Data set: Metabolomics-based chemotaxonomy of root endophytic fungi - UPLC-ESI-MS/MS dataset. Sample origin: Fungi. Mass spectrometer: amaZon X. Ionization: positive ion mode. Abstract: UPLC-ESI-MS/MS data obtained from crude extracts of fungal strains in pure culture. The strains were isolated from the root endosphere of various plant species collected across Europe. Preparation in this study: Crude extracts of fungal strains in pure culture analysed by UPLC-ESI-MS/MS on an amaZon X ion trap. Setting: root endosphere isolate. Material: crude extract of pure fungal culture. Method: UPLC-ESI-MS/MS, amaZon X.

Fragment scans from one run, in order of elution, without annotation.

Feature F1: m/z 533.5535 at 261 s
mass/charge	I
171.019	20.0
177.025	79.8
188.967	17.5
207.134	32.0
215.094	32.9
221.154	22.7
231.155	16.3
239.123	66.1
259.168	10.3
265.103	23.7
283.075	12.0
295.105	25.7
296.132	10.5
303.141	15.7
327.101	11.9
339.127	46.7
340.174	11.2
357.137	11.7
383.122	18.7
384.146	12.2
401.196	14.9
427.241	13.7
445.196	58.3
446.230	13.2
488.491	12.6
489.180	100.0
490.189	51.4
515.300	10.2

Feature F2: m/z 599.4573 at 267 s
mass/charge	I
171.051	7.9
257.022	11.2
273.178	21.5
301.147	12.2
302.209	15.4
347.084	6.3
362.084	5.2
363.178	14.6
389.084	5.8
406.178	24.4
417.209	12.6
423.077	14.7
423.263	11.9
449.201	4.3
466.991	7.9
467.217	6.9
469.147	12.4
479.272	6.4
493.242	16.5
494.054	5.5
494.338	11.7
511.211	39.3
512.263	5.6
537.219	30.2
555.198	100.0
556.161	40.3
581.171	16.6

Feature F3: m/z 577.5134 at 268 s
mass/charge	I
177.077	50.3
189.069	21.3
207.107	14.1
215.085	36.5
221.094	49.3
233.181	38.7
239.181	77.3
251.084	23.9
265.118	15.3
276.867	15.4
283.115	29.1
295.120	16.0
327.146	25.2
339.182	36.2
356.996	16.5
371.213	19.3
383.068	44.8
383.227	20.4
401.156	22.6
426.991	19.9
445.165	19.9
445.372	13.1
471.167	27.3
489.208	100.0
515.191	16.0
532.917	15.2
533.234	81.5
534.268	40.9

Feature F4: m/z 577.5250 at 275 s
mass/charge	I
171.023	12.7
177.070	67.6
195.080	15.5
215.043	67.6
216.147	20.0
221.104	19.9
232.210	12.5
259.020	18.6
283.162	37.0
295.196	20.5
305.178	11.8
323.960	13.3
327.134	39.3
339.214	42.7
356.116	13.1
364.959	20.3
383.150	100.0
401.137	16.6
427.198	37.1
445.219	27.3
463.243	12.9
471.297	30.4
478.244	12.7
489.238	72.0
490.201	12.8
521.585	13.1
533.208	75.7
559.164	12.4

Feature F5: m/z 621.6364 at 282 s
mass/charge	I
175.023	11.0
177.113	23.4
189.062	41.1
215.104	26.3
216.079	13.6
221.010	21.9
231.241	10.7
232.939	13.6
239.117	19.2
251.078	11.7
282.979	17.9
283.198	12.8
295.138	23.0
327.151	18.1
327.338	11.0
339.112	28.1
357.228	21.6
371.132	20.2
383.143	23.1
427.255	12.4
445.211	11.5
471.161	11.8
489.217	16.9
515.180	35.1
533.269	34.3
565.477	10.4
577.230	100.0
603.294	12.7

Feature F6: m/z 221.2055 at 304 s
mass/charge	I
119.116	36.7
147.084	17.3
158.989	15.3
162.991	17.3
175.088	100.0
183.169	40.9
189.087	24.5
191.053	59.8
192.241	31.5
201.081	15.2
201.865	24.8
202.152	29.5
203.058	74.1
205.053	62.8

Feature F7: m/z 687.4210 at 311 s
mass/charge	I
223.085	11.4
364.026	11.4
464.984	15.3
481.149	11.8
526.976	18.6
537.158	13.2
555.120	15.2
555.586	15.1
570.205	19.1
574.255	80.4
575.306	28.9
596.036	14.3
598.183	18.0
599.162	18.7
625.254	35.4
626.198	12.9
626.442	15.0
641.203	11.6
643.220	23.7
644.359	18.3
667.895	19.9
668.330	36.2
668.906	23.7
669.258	25.8
670.355	23.9
670.778	34.7
685.309	100.0
685.441	11.6

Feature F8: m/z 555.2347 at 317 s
mass/charge	I
277.116	16.6
335.949	19.1
371.105	31.8
465.898	30.4
473.116	14.8
492.008	39.0
493.145	34.0
494.207	27.3
501.008	24.5
508.913	18.3
510.027	40.2
511.158	100.0
512.120	29.5
514.835	14.5
516.106	30.7
518.224	13.4
522.059	33.7
523.979	15.8
525.150	21.7
535.638	53.4
536.177	76.0
536.944	14.2
538.008	27.3
538.205	16.4
538.930	19.3
539.172	13.8
545.219	14.3
553.207	24.6

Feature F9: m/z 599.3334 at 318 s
mass/charge	I
243.107	16.5
317.044	14.0
361.069	20.8
385.355	13.6
405.179	16.2
427.230	20.4
430.930	13.9
467.287	53.5
480.898	15.9
511.224	28.3
512.232	19.3
514.366	14.4
523.838	22.1
537.145	45.6
540.108	17.9
552.678	15.7
555.188	94.0
555.737	18.1
564.121	17.9
566.126	20.9
567.089	15.1
569.131	29.2
580.174	100.0
580.696	22.1
580.910	19.8
581.197	22.8
582.294	30.4
597.186	25.2

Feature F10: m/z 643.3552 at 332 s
mass/charge	I
300.741	6.1
408.012	5.2
487.120	7.7
488.148	21.1
493.122	8.6
497.084	5.1
504.308	5.2
511.147	7.9
517.118	5.3
537.255	9.2
555.236	5.3
579.180	5.5
579.979	13.9
580.979	10.2
581.293	6.1
582.328	8.0
597.983	12.0
599.210	13.9
600.155	9.9
605.393	6.2
607.860	6.0
623.219	13.0
623.798	7.8
624.115	100.0
625.140	32.5
626.030	14.1
627.244	5.3
641.125	6.7

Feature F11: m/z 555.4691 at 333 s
mass/charge	I
275.142	14.7
326.976	21.5
328.197	16.9
341.302	16.4
348.094	13.9
367.128	18.1
380.088	15.5
430.080	24.3
451.306	17.0
451.901	12.9
463.807	12.9
466.172	12.8
467.241	30.4
490.696	16.3
491.146	15.2
493.153	28.1
511.261	100.0
512.229	31.2
513.820	16.7
519.188	20.4
522.100	14.1
535.363	13.1
536.264	60.2
537.146	44.1
537.430	19.4
537.869	13.2
538.120	41.7
545.416	21.0

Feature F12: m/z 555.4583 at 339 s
mass/charge	I
201.030	16.2
294.242	16.9
317.081	19.5
382.188	26.9
426.218	17.9
440.158	26.4
456.139	16.4
467.183	50.9
471.166	16.8
477.939	15.8
492.187	33.6
496.998	20.2
500.460	18.4
504.297	18.6
507.951	18.4
508.349	18.7
509.988	15.9
511.161	100.0
512.246	36.7
513.296	18.3
519.100	36.8
520.082	16.9
526.179	19.0
535.793	16.7
536.063	53.7
536.268	20.8
537.046	49.5
539.232	16.6

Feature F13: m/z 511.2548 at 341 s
mass/charge	I
201.017	14.8
226.076	11.1
233.008	13.1
312.092	34.7
314.097	20.8
341.973	16.7
343.168	16.2
355.072	39.8
368.026	11.7
385.142	13.5
394.055	10.6
413.073	12.8
444.077	16.1
447.065	13.4
449.134	22.9
462.116	39.4
464.090	22.6
467.186	36.3
474.151	16.8
475.222	11.1
476.284	10.6
481.405	12.0
491.228	36.6
491.841	15.8
492.205	100.0
493.130	54.4
494.046	49.6
494.976	10.9

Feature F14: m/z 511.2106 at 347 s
mass/charge	I
237.085	4.2
246.991	5.2
305.967	4.7
313.865	4.8
341.006	4.6
362.418	4.3
394.116	5.5
395.393	4.2
404.834	4.8
429.140	5.7
449.074	5.7
450.088	4.8
451.052	5.6
464.324	5.2
467.141	10.7
468.182	10.4
476.022	12.0
479.097	6.6
484.239	4.6
488.475	4.1
490.935	5.6
492.088	28.4
493.155	8.6
494.053	100.0
495.037	20.3

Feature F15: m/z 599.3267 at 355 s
mass/charge	I
259.304	30.6
338.994	19.6
393.460	26.5
405.148	40.5
406.033	21.2
467.189	78.1
469.096	27.2
485.522	30.3
493.309	29.7
498.173	19.9
511.209	50.0
517.118	22.5
522.461	32.8
535.106	51.7
536.133	34.0
536.740	21.9
537.247	76.7
540.951	21.1
555.189	99.9
556.239	100.0
560.146	28.2
570.149	20.7
578.678	20.8
580.182	64.7
581.157	82.0
582.158	68.5
590.084	32.7
591.269	31.1

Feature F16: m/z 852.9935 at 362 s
mass/charge	I
398.314	24.2
399.379	7.1
706.425	100.0
707.411	44.2
708.399	9.7

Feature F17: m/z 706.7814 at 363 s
mass/charge	I
380.272	7.2
398.333	62.8
399.322	13.9
560.334	100.0
561.365	42.5
562.390	6.3

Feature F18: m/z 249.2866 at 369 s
mass/charge	I
111.080	55.0
139.163	16.7
147.068	7.5
165.112	6.1
175.084	12.6
176.099	33.5
179.095	20.0
189.083	14.6
190.973	4.7
203.066	100.0
205.039	10.3
221.148	5.5
222.053	5.1

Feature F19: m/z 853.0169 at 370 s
mass/charge	I
398.311	19.7
706.422	100.0
707.422	44.4
708.414	10.1
850.517	5.8

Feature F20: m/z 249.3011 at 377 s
mass/charge	I
111.054	100.0
124.053	10.6
128.988	6.6
133.991	5.7
137.147	6.4
138.897	6.1
145.023	7.7
147.059	23.2
156.116	13.6
163.061	21.4
164.959	7.8
173.106	9.6
175.105	7.6
176.090	26.4
177.105	15.0
178.941	6.9
179.203	11.0
188.995	19.9
190.955	22.3
198.928	6.0
202.075	6.6
203.074	44.4
205.111	19.4
211.100	6.0
212.134	5.4
219.155	69.8
227.835	6.0
231.106	35.4

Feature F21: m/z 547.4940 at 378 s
mass/charge	I
232.979	8.3
234.943	5.3
292.924	5.3
299.990	4.6
360.010	23.1
361.987	9.4
420.029	100.0
421.038	19.0
421.997	37.7
460.032	8.6
462.042	7.2

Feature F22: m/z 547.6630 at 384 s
mass/charge	I
232.927	7.6
234.962	5.5
292.938	7.5
300.035	4.2
360.005	22.5
361.060	5.3
362.022	11.1
420.016	100.0
420.987	17.2
422.016	40.2
460.051	11.4
462.071	4.9

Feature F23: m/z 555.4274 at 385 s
mass/charge	I
265.141	32.5
293.053	17.3
298.155	18.0
313.010	39.9
362.022	20.2
369.238	23.9
393.169	27.6
414.203	23.4
425.165	18.3
449.119	19.6
464.995	18.1
467.203	39.2
491.256	23.2
493.163	56.6
498.287	17.7
508.200	18.0
508.575	22.2
511.158	100.0
512.154	65.4
517.890	30.8
522.363	26.9
524.174	23.2
525.222	42.6
530.429	18.9
536.130	20.4
537.195	20.3
539.242	28.2
545.506	24.3

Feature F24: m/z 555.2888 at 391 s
mass/charge	I
245.140	29.5
292.159	30.5
370.968	32.1
425.026	35.6
426.044	40.9
449.223	40.4
458.803	34.8
467.189	39.3
493.183	32.5
495.357	37.7
498.289	38.3
498.994	28.3
510.235	32.5
511.112	83.6
512.118	27.2
517.182	27.7
522.060	28.1
524.273	35.2
525.230	40.8
527.262	34.6
535.297	46.2
536.220	100.0
536.951	37.1
537.264	75.4
538.150	54.8
539.216	41.5
544.267	52.8
545.234	29.6

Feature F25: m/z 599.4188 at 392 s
mass/charge	I
286.960	26.9
310.027	28.4
405.184	26.2
417.116	38.9
423.233	40.9
442.208	32.0
448.055	29.8
449.242	40.2
457.335	29.8
467.238	26.0
474.258	29.5
509.366	29.1
511.257	80.5
512.236	54.0
525.271	28.1
530.334	27.1
535.028	28.3
539.969	33.3
541.046	41.3
554.110	43.5
555.153	100.0
555.303	41.8
556.252	34.0
579.934	48.8
580.242	53.0
580.959	58.1
581.253	34.0
597.489	27.7

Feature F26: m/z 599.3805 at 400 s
mass/charge	I
260.128	19.6
299.178	15.8
355.084	15.3
365.106	23.5
396.144	24.1
412.211	25.4
466.094	27.7
467.129	24.8
467.495	16.8
479.152	14.9
493.139	34.2
509.554	14.6
511.290	27.3
513.182	31.5
515.060	18.9
535.147	24.8
537.104	26.1
555.250	100.0
556.165	27.9
557.226	21.5
562.224	27.0
571.178	34.5
576.297	19.6
578.022	21.5
579.688	32.5
580.246	70.9
580.565	22.1
581.098	23.6

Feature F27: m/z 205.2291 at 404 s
mass/charge	I
109.136	64.6
119.053	59.6
133.147	100.0
162.866	16.7
174.991	44.8
176.053	20.9
178.865	67.8
180.834	35.4
187.046	83.2
188.897	27.8
192.805	99.4

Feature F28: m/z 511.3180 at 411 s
mass/charge	I
265.091	45.7
346.081	42.3
352.227	50.2
366.953	30.7
385.072	64.8
394.663	30.7
405.185	28.9
410.203	62.3
411.209	41.9
414.049	35.3
416.179	31.8
421.226	27.9
427.040	29.5
449.170	37.7
454.369	32.8
465.080	52.3
467.195	89.7
470.247	28.2
474.072	38.1
477.143	33.9
479.251	34.4
480.224	33.3
482.132	47.9
492.297	100.0
492.682	48.2
493.155	80.8
494.182	88.2
495.155	65.0

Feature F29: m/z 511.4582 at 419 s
mass/charge	I
228.129	28.7
257.111	23.4
336.055	31.3
343.182	21.1
365.089	22.4
391.143	23.0
405.060	22.3
415.142	38.2
422.001	23.7
423.281	23.3
428.236	46.3
454.008	21.4
466.020	35.1
466.323	31.9
467.190	99.2
468.304	34.8
474.461	23.7
477.180	45.5
479.123	28.5
481.170	31.9
487.528	21.3
492.106	100.0
493.112	44.3
493.995	30.4
494.236	30.6
495.053	21.7
495.435	46.8
501.159	43.1

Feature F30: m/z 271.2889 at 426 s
mass/charge	I
127.989	13.0
142.988	12.3
176.956	5.3
183.959	23.4
210.960	100.0
213.928	44.2
223.030	17.9
223.179	12.6
225.079	5.6
226.958	16.3
231.053	51.0
235.083	12.7
236.271	11.0
238.207	9.1
247.022	17.7
249.084	6.4
251.022	36.9
251.279	32.6
252.022	48.3
253.053	54.9
268.989	12.9
